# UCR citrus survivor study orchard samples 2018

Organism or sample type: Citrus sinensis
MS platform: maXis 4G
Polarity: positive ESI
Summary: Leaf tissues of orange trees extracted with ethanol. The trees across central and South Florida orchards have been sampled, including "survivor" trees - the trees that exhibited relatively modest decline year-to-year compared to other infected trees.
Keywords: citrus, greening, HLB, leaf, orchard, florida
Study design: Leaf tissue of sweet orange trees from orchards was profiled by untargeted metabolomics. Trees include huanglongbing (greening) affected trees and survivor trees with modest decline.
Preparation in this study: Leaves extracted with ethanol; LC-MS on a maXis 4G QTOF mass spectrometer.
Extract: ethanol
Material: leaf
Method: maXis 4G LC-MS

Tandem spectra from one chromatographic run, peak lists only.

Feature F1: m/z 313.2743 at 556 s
# mz	I(rel)
299.0619	100.00
207.0332	18.63
259.0945	13.16
281.0549	11.96
266.9916	10.08
301.0593	10.08
265.0176	9.91
300.0519	9.74
85.1052	8.54
283.0377	8.37
209.0116	8.20
285.0161	8.20
248.9867	8.03
269.1588	8.03
302.0656	7.86
93.0721	7.35
311.1907	7.35
133.1014	7.18

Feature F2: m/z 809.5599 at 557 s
# mz	I(rel)
809.5604	100.00
806.4080	2.14
184.0753	1.90
477.3340	1.42
805.6182	1.37
335.2660	1.34
479.3357	1.01
806.6281	1.01
111.0842	0.81
378.4458	0.80
481.2945	0.77
788.6017	0.77
162.9888	0.75
366.1367	0.73
182.0643	0.72
548.5638	0.70
149.0594	0.69
317.3761	0.65

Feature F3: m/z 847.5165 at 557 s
# mz	I(rel)
847.5172	100.00
807.9969	9.81
184.0742	4.47
843.5873	3.68
199.0925	2.07
808.9890	2.02
844.5840	1.93
243.9364	1.72
543.9561	1.64
140.1502	1.58
183.0966	1.55
845.5716	1.52
358.2152	1.46
735.3935	1.46
173.0556	1.43
185.9534	1.43
201.0872	1.43
319.9281	1.43

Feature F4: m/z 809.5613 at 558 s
# mz	I(rel)
809.5625	100.00
805.5086	7.18
349.1361	5.43
806.4993	5.12
480.3539	5.04
197.2373	3.98
337.2088	3.75
219.0673	3.59
806.6093	3.59
548.5287	3.44
530.4276	3.36
111.0807	3.29
562.6477	3.29
771.3171	3.29
775.6165	3.29
807.4917	3.29
107.0870	3.21
806.3937	3.21

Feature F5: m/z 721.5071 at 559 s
# mz	I(rel)
721.5066	100.00
718.5635	0.74
717.5783	0.65
81.0677	0.63
560.4547	0.56
229.0886	0.53
398.2026	0.50

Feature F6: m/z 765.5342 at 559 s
# mz	I(rel)
765.5353	100.00
345.2394	1.71
416.1670	1.34
512.1157	1.13
763.5295	1.13
481.2810	1.11
643.2773	1.09
221.0537	1.03
763.5010	0.95
184.0718	0.91
419.1591	0.91
310.2099	0.89
506.7569	0.84
83.0878	0.82
120.0811	0.82
193.0867	0.82
389.2168	0.82
714.7902	0.80

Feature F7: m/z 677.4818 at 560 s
# mz	I(rel)
677.4806	100.00
500.8264	10.44
501.3312	4.00
501.8333	1.82
349.1422	0.98
552.5054	0.82
317.2088	0.73
345.2335	0.72
322.1957	0.57
309.1223	0.51
317.7043	0.51
365.2242	0.51

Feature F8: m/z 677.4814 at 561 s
# mz	I(rel)
677.4811	100.00
500.8278	21.40
501.3273	12.40
501.8260	2.74
317.2033	1.95
502.3372	1.60
373.7443	1.25
345.2379	0.76
503.3294	0.72
322.1932	0.61
85.1006	0.61
552.5021	0.61
288.7001	0.58
449.2645	0.54
512.3276	0.52
675.2670	0.51

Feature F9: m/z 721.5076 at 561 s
# mz	I(rel)
721.5076	100.00
335.2636	12.02
501.3311	10.13
501.8311	9.00
261.2210	5.82
519.7949	5.67
541.3937	5.52
542.3962	4.69
123.0437	4.31
89.0608	4.16
199.1484	4.01
387.2575	3.93
504.3451	3.55
609.7628	3.55
719.4139	3.40
420.3073	3.33
348.2889	3.25
393.3031	3.17

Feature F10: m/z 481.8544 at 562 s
# mz	I(rel)
86.0969	100.00
199.1813	21.77
227.1753	17.38
284.1978	13.68
87.0998	10.88
397.2844	5.64
228.1800	5.51
465.3401	4.91
340.2588	4.59
453.3473	4.16
295.2390	4.13
425.3224	4.13
171.1122	4.05
369.2871	3.81
352.2653	3.56
154.1595	3.35
239.1749	3.27
479.3561	3.24

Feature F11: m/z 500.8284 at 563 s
# mz	I(rel)
500.8281	100.00
430.2855	3.91
373.7468	3.25
317.2073	2.14
298.1979	1.75
486.8298	1.64
435.2822	1.48
491.8251	1.24
283.1694	1.22
374.2496	1.19
402.2773	1.14
317.7000	1.10
345.2340	1.09
288.6911	1.02
210.1526	1.00
261.1654	1.00
250.1628	0.99
232.1560	0.98

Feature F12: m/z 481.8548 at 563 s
# mz	I(rel)
86.0971	100.00
227.1752	27.47
251.0658	22.40
479.3484	8.96
87.1008	6.98
201.0541	6.89
340.2663	6.89
267.2497	6.29
369.2730	6.29
284.1987	5.94
295.2362	5.51
199.1787	5.26
237.0082	5.08
239.1754	4.91
280.0975	4.91
479.4020	4.65
171.1098	4.57
201.1690	4.57

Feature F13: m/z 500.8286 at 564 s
# mz	I(rel)
500.8296	100.00
173.1318	3.66
430.2833	3.23
486.8284	3.19
345.7425	2.83
264.1629	2.72
491.8359	2.54
374.2532	2.36
443.3783	2.32
373.7403	2.29
317.2052	2.25
330.1862	2.10
388.2456	2.07
197.1033	2.03
213.1259	1.99
302.1701	1.99
164.1483	1.89
415.7853	1.85

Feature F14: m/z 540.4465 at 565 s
# mz	I(rel)
523.4225	100.00
540.4526	60.84
281.0816	32.03
89.0596	31.81
524.4207	24.90
133.0841	24.79
323.1515	16.53
282.0774	14.88
327.2047	14.15
177.1105	10.64
285.2755	10.23
256.2658	8.58
221.1414	8.47
324.1509	8.06
311.2969	7.64
337.2048	7.44
373.2600	6.40
99.1236	6.20

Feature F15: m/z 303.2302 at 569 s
# mz	I(rel)
303.2329	100.00
241.1457	16.63
121.0999	12.60
293.2035	10.99
143.0163	10.46
257.1842	10.19
136.9338	9.92
263.0609	9.92
281.0324	9.65
187.1493	9.11
243.1029	8.58
238.2563	8.31
164.0842	8.04
89.0604	7.24
259.1043	7.24
285.0374	7.24
228.0243	6.97
141.0219	6.70

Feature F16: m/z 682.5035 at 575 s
# mz	I(rel)
682.5037	100.00
198.1131	7.07
295.2391	6.59
161.1317	6.33
135.1162	6.24
119.0853	6.11
509.3270	6.07
133.1013	4.80
147.1164	4.63
157.1007	4.41
123.1208	3.84
149.1346	3.80
185.1339	3.75
159.1149	3.71
189.1572	3.71
131.0841	3.58
116.0685	3.32
173.1353	3.32

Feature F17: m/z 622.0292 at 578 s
# mz	I(rel)
622.0306	100.00
227.9277	8.87
619.4215	7.76
518.2370	7.13
109.1019	6.82
455.9915	6.74
245.9394	6.42
475.2422	5.86
588.3716	5.86
547.2266	5.78
619.3026	5.63
207.1142	5.47
620.3013	5.47
550.2517	4.83
566.2600	4.75
327.1225	4.68
167.0877	4.60
331.9554	4.60

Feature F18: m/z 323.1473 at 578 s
# mz	I(rel)
323.1471	100.00
281.0786	58.94
282.0824	15.37
255.0650	8.89
239.0719	8.47
241.0505	7.76
133.9936	7.05
248.1490	6.91
259.1004	6.63
82.0049	6.21
210.0760	5.64
95.0896	5.36
290.0825	5.36
125.0598	5.22
263.1130	5.22
155.1107	5.08
177.1195	5.08
229.0539	5.08

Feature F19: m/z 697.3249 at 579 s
# mz	I(rel)
436.3447	100.00
679.3203	58.35
682.4987	57.28
651.2739	37.72
198.1127	37.38
437.3433	37.38
683.5119	37.01
568.4925	32.74
633.2898	31.67
229.0819	29.88
680.3167	29.88
697.3228	28.47
119.0843	25.98
652.2963	25.63
131.0921	25.27
695.4754	23.84
645.7732	23.13
175.1504	22.42

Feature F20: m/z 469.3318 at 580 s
# mz	I(rel)
469.3257	100.00
121.1018	39.23
467.3124	28.44
160.1189	26.73
467.3716	26.29
133.0641	25.85
313.2549	22.84
223.1498	21.56
337.2593	21.56
247.1682	20.69
449.3568	19.82
229.0739	19.40
263.1642	18.97
275.2035	18.53
371.1057	18.53
381.2934	18.53
95.0863	18.10
155.0947	18.10

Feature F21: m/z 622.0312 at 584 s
# mz	I(rel)
622.0299	100.00
619.3803	13.98
580.3077	8.45
620.4528	8.00
173.1328	7.78
477.9834	7.78
269.9397	7.44
379.1841	6.88
312.1123	6.54
466.4525	5.86
540.0197	5.86
579.2960	5.64
619.2596	5.64
249.0923	5.52
217.1526	5.30
567.3446	5.30
229.9220	5.18
327.9709	5.18

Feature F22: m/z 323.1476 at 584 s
# mz	I(rel)
323.1469	100.00
281.0797	42.29
259.1027	14.71
243.2008	6.57
279.2336	6.29
97.9888	6.14
223.1727	6.00
321.2739	5.86
193.9518	5.57
225.0854	5.00
241.0609	5.00
283.0881	5.00
135.1159	4.71
191.0384	4.71
130.9983	4.57
267.1169	4.28
321.2226	4.28
175.0394	4.14

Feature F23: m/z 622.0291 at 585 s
# mz	I(rel)
622.0278	100.00
539.9854	12.68
579.2990	12.24
540.0279	10.45
287.9475	9.55
367.2924	9.11
267.9424	8.65
229.9220	8.06
285.9564	7.61
245.1188	7.31
266.9387	6.87
295.1904	6.87
362.8483	6.87
290.9218	6.57
619.4247	6.42
225.9282	6.27
516.3525	6.27
410.1510	6.12

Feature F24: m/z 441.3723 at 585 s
# mz	I(rel)
441.3681	100.00
423.3654	67.38
439.2083	47.88
424.3686	32.98
119.0841	30.49
439.3199	29.44
137.1306	28.74
405.3560	27.29
159.1183	25.54
425.3579	25.17
139.1188	24.46
201.1603	24.46
121.1039	22.34
231.2107	22.34
161.1338	20.21
215.0008	17.02
147.1153	16.66
217.1677	16.66

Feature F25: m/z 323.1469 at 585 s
# mz	I(rel)
323.1454	100.00
281.0804	32.62
239.0740	6.47
183.0913	4.13
282.0860	4.13
285.1396	4.04
282.2731	3.68
321.2354	3.68
321.1669	3.59
209.0786	3.50
261.8954	3.32
85.1019	3.23
94.0650	3.23
149.1341	3.23
155.1032	3.23
237.0777	3.23
263.1620	3.23
123.0428	3.14

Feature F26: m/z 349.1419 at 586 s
# mz	I(rel)
349.1442	100.00
347.2540	42.02
121.1035	8.18
171.0205	8.00
296.0880	7.81
347.1974	7.81
308.0880	7.25
314.0674	6.88
169.0868	6.69
278.1893	6.51
139.1490	6.32
263.1266	5.95
289.1418	5.58
216.0787	5.02
227.0280	5.02
229.0912	5.02
122.0551	4.83
277.1851	4.83

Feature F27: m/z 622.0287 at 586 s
# mz	I(rel)
622.0272	100.00
477.9941	18.54
227.9280	14.09
540.0007	11.62
367.2871	10.63
580.3000	10.50
619.4360	9.77
289.9408	8.65
239.0848	7.54
579.3078	7.17
228.9057	6.92
274.9288	6.92
208.9183	6.68
558.0245	6.68
380.2061	6.30
205.0850	6.18
90.9753	6.06
393.9893	6.06

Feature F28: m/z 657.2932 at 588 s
# mz	I(rel)
611.2547	100.00
657.2933	54.74
613.2978	44.68
612.2504	41.92
584.2762	23.32
481.2231	23.17
423.2167	21.37
523.2311	17.65
614.3074	16.42
583.2632	16.27
568.2548	15.31
480.2537	15.17
451.2556	14.48
524.2379	14.48
541.2549	13.79
453.2439	13.24
452.2234	12.96
655.3001	12.14

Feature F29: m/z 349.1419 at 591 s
# mz	I(rel)
349.1389	100.00
347.2570	45.73
283.1943	9.25
191.0413	7.29
249.1525	7.29
233.0842	7.12
111.1184	6.23
179.1382	6.05
280.9308	5.87
334.0726	5.87
230.0973	5.51
289.1786	5.51
128.9554	5.34
149.0915	5.34
187.1102	5.34
214.1614	5.16
315.0714	4.98
251.0841	4.45

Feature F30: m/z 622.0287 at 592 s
# mz	I(rel)
622.0266	100.00
204.9737	9.33
522.4269	9.15
521.4234	7.89
393.9708	6.63
539.9989	6.28
297.1240	6.19
493.2525	5.38
431.1813	5.11
94.0735	4.93
477.2310	4.93
484.5916	4.75
594.3821	4.75
253.1406	4.66
559.2314	4.57
285.0974	4.31
531.2169	4.31
194.0580	4.21

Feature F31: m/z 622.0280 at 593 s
# mz	I(rel)
622.0294	100.00
605.2704	37.33
559.2291	31.52
521.4188	24.95
476.2248	24.57
540.0038	22.71
533.2445	22.51
550.2580	18.76
475.2130	17.64
391.1978	17.44
522.4180	16.14
515.2399	14.82
531.2386	14.26
224.0904	13.51
444.2362	13.13
137.0622	12.76
503.2339	12.19
413.9762	11.82

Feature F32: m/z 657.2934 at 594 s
# mz	I(rel)
525.1807	100.00
657.3013	88.87
637.3132	84.62
582.2476	69.24
243.0641	61.52
523.2307	61.52
349.1062	60.69
393.0930	60.69
581.2450	54.69
611.2445	52.15
655.3977	47.85
399.1664	47.00
638.3033	41.87
492.1732	39.31
613.3046	37.60
157.0183	36.74
480.2382	36.74
501.2068	36.74

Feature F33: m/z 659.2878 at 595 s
# mz	I(rel)
659.2892	100.00
327.8267	2.57
293.3194	2.42
472.1198	2.42
602.2726	2.32
334.2412	2.27
655.6490	2.22
436.3825	2.17
611.2601	2.17
336.1793	2.12
350.1775	2.12
442.1949	2.12
413.3352	2.07
123.1165	1.97
657.2985	1.97
473.3360	1.92
206.2496	1.88
295.2090	1.88

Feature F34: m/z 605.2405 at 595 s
# mz	I(rel)
349.1423	100.00
603.4355	68.12
605.2445	63.72
602.4278	31.54
529.2280	27.12
345.2463	23.02
471.2051	19.56
428.1601	18.93
499.2015	18.62
323.1540	17.35
85.0307	15.77
550.2619	15.77
141.0978	15.14
183.1252	15.14
505.2297	15.14
603.2936	15.14
292.1792	14.83
574.2045	14.83

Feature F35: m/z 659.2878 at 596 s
# mz	I(rel)
659.2897	100.00
657.4316	6.28
657.2782	4.85
271.1153	4.54
367.1738	4.04
413.3597	3.79
656.3392	3.36
149.0772	3.17
229.0889	3.05
139.1098	2.98
175.0972	2.98
639.3523	2.86
183.2154	2.80
483.2746	2.80
99.0411	2.74
257.2542	2.74
337.0032	2.74
341.1316	2.74

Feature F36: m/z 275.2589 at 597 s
# mz	I(rel)
85.1066	100.00
202.0444	100.00
194.8777	77.25
103.0152	75.00
165.0231	75.00
171.1355	75.00
222.2303	70.46
234.0189	63.63
219.0613	59.08
219.2117	59.08
226.0846	59.08
259.0938	59.08
200.9657	56.80
257.2426	52.25
184.0745	40.92

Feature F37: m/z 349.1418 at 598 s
# mz	I(rel)
349.1437	100.00
347.2868	5.62
82.0316	4.12
179.1470	4.03
180.0731	3.94
123.0862	3.84
291.1912	3.28
193.1273	3.00
231.1105	3.00
265.1069	3.00
95.0869	2.81
164.0864	2.81
200.0302	2.62
309.1603	2.62
195.0190	2.34
316.0603	2.34
213.1637	2.25
347.1329	2.25

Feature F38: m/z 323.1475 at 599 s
# mz	I(rel)
323.1482	100.00
281.0811	52.83
239.0662	19.85
321.1687	19.85
290.0762	17.53
90.9767	17.27
183.0781	16.49
297.1115	15.47
285.1086	14.95
321.1252	14.43
227.0657	13.92
271.0904	13.66
229.9116	10.83
213.0574	10.05
282.0689	10.05
175.1460	9.80
216.0744	9.80
299.0972	9.80

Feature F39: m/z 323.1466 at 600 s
# mz	I(rel)
323.1470	100.00
281.0793	73.54
282.0836	16.13
227.0687	13.87
321.2022	13.06
297.1150	12.74
299.0915	12.74
241.0507	9.68
255.0780	8.23
284.1987	7.58
213.0548	7.42
210.0981	7.10
181.0675	6.77
303.1538	6.77
184.9782	6.45
216.0438	6.45
311.2612	6.45
193.0889	5.97

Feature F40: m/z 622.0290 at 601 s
# mz	I(rel)
622.0287	100.00
540.0066	14.48
477.9914	8.84
332.9369	7.78
354.1394	6.71
227.9224	6.49
351.9538	5.96
384.1011	5.86
395.1128	5.86
124.0790	5.54
197.0775	5.33
169.1010	5.22
389.9431	5.22
618.4641	5.11
275.1762	5.00
619.4095	5.00
295.1284	4.90
245.9427	4.79

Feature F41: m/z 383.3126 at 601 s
# mz	I(rel)
383.3116	100.00
313.1453	31.45
314.1485	12.26
257.0786	7.15
230.0952	7.04
381.2041	6.13
381.2838	5.79
144.0572	5.33
371.1094	5.22
282.0702	5.00
135.0040	4.54
242.0717	4.54
258.0841	4.54
124.1265	4.43
158.0376	4.31
285.1444	4.31
347.3241	4.31
217.1907	4.20

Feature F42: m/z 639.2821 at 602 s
# mz	I(rel)
639.2809	100.00
566.2541	80.91
493.2199	25.88
437.2301	24.01
637.2979	19.37
438.2388	13.64
465.2213	13.64
567.2527	13.24
466.2326	11.86
421.2367	11.66
423.2126	8.89
568.2688	8.50
411.1069	8.20
436.1901	8.00
566.1663	6.23
89.0612	6.13
494.2205	6.13
435.1906	5.93

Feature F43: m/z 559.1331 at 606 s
# mz	I(rel)
559.1309	100.00
373.1016	5.26
557.3767	3.90
509.1790	3.57
225.0431	3.44
179.1425	3.31
328.1758	3.12
416.1951	2.92
372.1132	2.86
263.9420	2.79
231.0870	2.73
411.3688	2.73
439.2370	2.73
259.0996	2.66
227.0661	2.60
282.0554	2.60
467.2292	2.60
232.1271	2.53

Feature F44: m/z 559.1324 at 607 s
# mz	I(rel)
559.1328	100.00
229.0859	10.80
371.0966	9.39
373.1108	8.86
225.0440	7.67
357.0682	7.67
374.0996	7.56
226.0447	7.45
557.3859	6.48
434.0826	6.05
331.2102	5.51
250.9904	5.40
223.0681	5.29
222.8771	5.18
543.2407	5.18
329.1814	4.75
219.1184	4.43
335.2517	4.43

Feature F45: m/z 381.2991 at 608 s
# mz	I(rel)
381.2977	100.00
313.1461	53.81
357.1961	33.20
339.1811	31.03
341.1747	17.52
199.0329	16.42
170.9955	14.60
258.0857	12.04
316.2247	11.68
189.0025	11.32
360.1939	9.85
379.1898	9.85
379.2903	9.85
276.2322	9.67
129.0543	8.76
267.0672	8.76
257.0677	8.58
156.9816	8.39

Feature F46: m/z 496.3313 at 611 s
# mz	I(rel)
496.3318	100.00
493.3148	11.99
476.3598	11.49
443.3005	9.80
488.2798	8.11
302.0686	7.94
494.2441	7.60
85.1018	7.43
188.1016	7.43
177.1248	7.09
265.0811	6.93
150.0965	6.59
179.0711	6.42
250.1794	6.42
175.1543	6.25
236.2199	6.08
428.3195	6.08
459.3888	6.08

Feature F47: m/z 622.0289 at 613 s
# mz	I(rel)
622.0319	100.00
99.0812	10.05
619.3956	6.79
349.9710	6.66
540.0193	6.14
207.0601	6.01
419.1848	5.48
475.9988	5.48
164.0881	5.35
475.0809	5.35
553.4002	5.35
148.0514	5.22
279.1470	5.22
415.9517	5.22
480.2425	5.22
563.2614	5.22
212.9178	5.09
347.1620	5.09

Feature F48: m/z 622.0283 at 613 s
# mz	I(rel)
622.0302	100.00
619.2619	22.35
563.2634	16.72
540.0093	15.72
245.9413	12.08
274.9327	12.08
471.1878	10.27
315.1051	8.28
263.1259	7.78
378.8036	7.29
137.1017	6.95
218.1336	6.79
573.2234	6.62
346.9462	6.46
441.1593	6.46
522.3893	6.46
202.0494	6.29
320.0059	6.12

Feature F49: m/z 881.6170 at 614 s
# mz	I(rel)
881.6200	100.00
276.2726	4.51
505.3403	3.68
414.3080	3.45
602.9804	2.95
879.5547	2.84
527.9999	2.67
299.2825	2.56
415.3235	2.56
877.6619	2.51
626.0150	2.45
435.3129	2.34
379.1783	2.28
878.6810	2.23
349.1398	2.17
255.0654	2.12
395.2956	2.12
790.4478	2.12

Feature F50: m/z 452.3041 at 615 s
# mz	I(rel)
452.3032	100.00
414.3521	11.88
125.1320	7.20
151.1468	6.87
385.3618	5.78
347.2810	5.67
138.0679	5.34
433.3017	5.34
260.9814	5.02
437.3910	5.02
309.0956	4.91
370.1611	4.91
421.2542	4.80
197.0742	4.69
290.9412	4.69
449.7944	4.58
133.1067	4.47
368.3053	4.47

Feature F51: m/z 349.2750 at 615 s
# mz	I(rel)
349.2716	100.00
179.1450	35.89
123.0843	13.45
347.2928	12.34
291.1541	10.66
121.0322	10.28
223.0966	9.16
109.1037	8.97
331.2688	8.97
143.0838	7.85
194.1597	7.85
324.1873	7.67
126.0594	7.29
347.2386	7.29
180.1426	6.92
290.0856	6.92
293.2125	6.92
177.0899	6.54

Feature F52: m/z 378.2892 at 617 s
# mz	I(rel)
378.2914	100.00
131.0033	22.91
359.2541	18.18
323.2279	17.53
341.2373	14.28
112.0290	14.00
267.2686	12.43
268.2773	11.32
223.0488	10.48
313.1424	9.83
341.3035	7.89
259.0954	6.22
172.1194	5.94
175.1044	5.94
243.0654	5.57
109.1058	4.82
324.2278	4.82
267.2055	4.73

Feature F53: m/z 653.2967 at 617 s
# mz	I(rel)
653.2972	100.00
565.2457	55.96
566.2560	33.57
651.4601	22.24
503.2455	18.96
117.0390	14.32
492.2135	13.10
405.2167	11.19
201.1444	10.78
537.2365	10.64
432.2258	9.41
493.2617	9.28
521.2531	8.46
295.1214	8.32
353.1895	7.78
651.2739	7.64
494.2690	7.50
417.2075	7.23

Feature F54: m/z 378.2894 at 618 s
# mz	I(rel)
378.2868	100.00
313.1421	29.88
267.2697	18.74
323.2233	14.22
341.3064	12.93
112.0272	11.96
209.0822	10.18
376.1117	9.37
341.2395	8.56
359.2491	8.56
217.1462	8.24
269.0717	7.92
150.0177	7.59
151.0367	7.59
360.2464	7.59
259.0982	7.43
131.0034	6.95
376.3446	6.95

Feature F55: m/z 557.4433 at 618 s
# mz	I(rel)
378.2845	100.00
555.2979	27.22
379.2949	17.27
378.2450	16.63
295.1519	16.20
557.4482	14.69
179.0766	12.31
329.1631	12.10
503.1576	12.10
323.2329	11.88
259.1906	9.94
555.2163	9.94
99.0791	9.72
199.0622	9.72
371.1091	9.50
201.0458	9.29
149.1547	8.86
265.2583	8.86

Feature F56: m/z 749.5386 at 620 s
# mz	I(rel)
749.5385	100.00
589.4756	1.68
496.2893	1.29
313.2700	1.16
323.1476	1.12
497.2905	1.08
594.4331	1.08
653.4308	1.02
97.0947	1.00
184.0729	0.96
109.1049	0.89
225.1116	0.89
353.1657	0.89
425.2785	0.87
489.3295	0.85
195.0062	0.81
657.4766	0.81
327.0672	0.79

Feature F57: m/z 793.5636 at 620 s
# mz	I(rel)
793.5642	100.00
184.0716	25.00
658.2650	18.47
657.2699	16.04
313.2668	12.31
691.2416	12.13
335.2581	10.45
539.2773	10.26
269.0161	10.08
514.3770	9.70
337.2714	9.52
369.1997	9.33
183.0527	9.14
235.1335	9.14
481.3683	9.14
590.8360	9.14
482.3736	8.95
97.0302	8.40

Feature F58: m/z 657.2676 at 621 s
# mz	I(rel)
657.2703	100.00
349.1472	4.59
79.0554	3.11
350.1494	2.86
650.9004	2.81
287.0319	2.67
576.2664	2.62
399.3264	2.57
229.0864	2.52
492.8043	2.47
275.2068	2.37
473.2389	2.12
555.2179	2.07
299.2438	2.02
367.1779	2.02
119.8749	1.97
125.0969	1.88
135.1185	1.88

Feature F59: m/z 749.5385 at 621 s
# mz	I(rel)
749.5383	100.00
184.0751	4.75
491.2653	1.95
589.4915	1.83
654.4476	1.79
571.4689	1.76
377.7923	1.51
327.0975	1.48
609.2748	1.45
290.2517	1.39
368.7321	1.39
259.2117	1.35
691.3679	1.29
746.4810	1.29
379.1668	1.26
451.8522	1.26
568.5214	1.26
151.0096	1.23

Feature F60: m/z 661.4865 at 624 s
# mz	I(rel)
661.4861	100.00
658.2653	2.92
403.1871	1.03
283.1143	0.89
659.4005	0.87
658.4321	0.67
186.1275	0.58
657.9055	0.58
299.0727	0.57
159.0816	0.54
321.9388	0.54
376.7119	0.54
167.1033	0.50
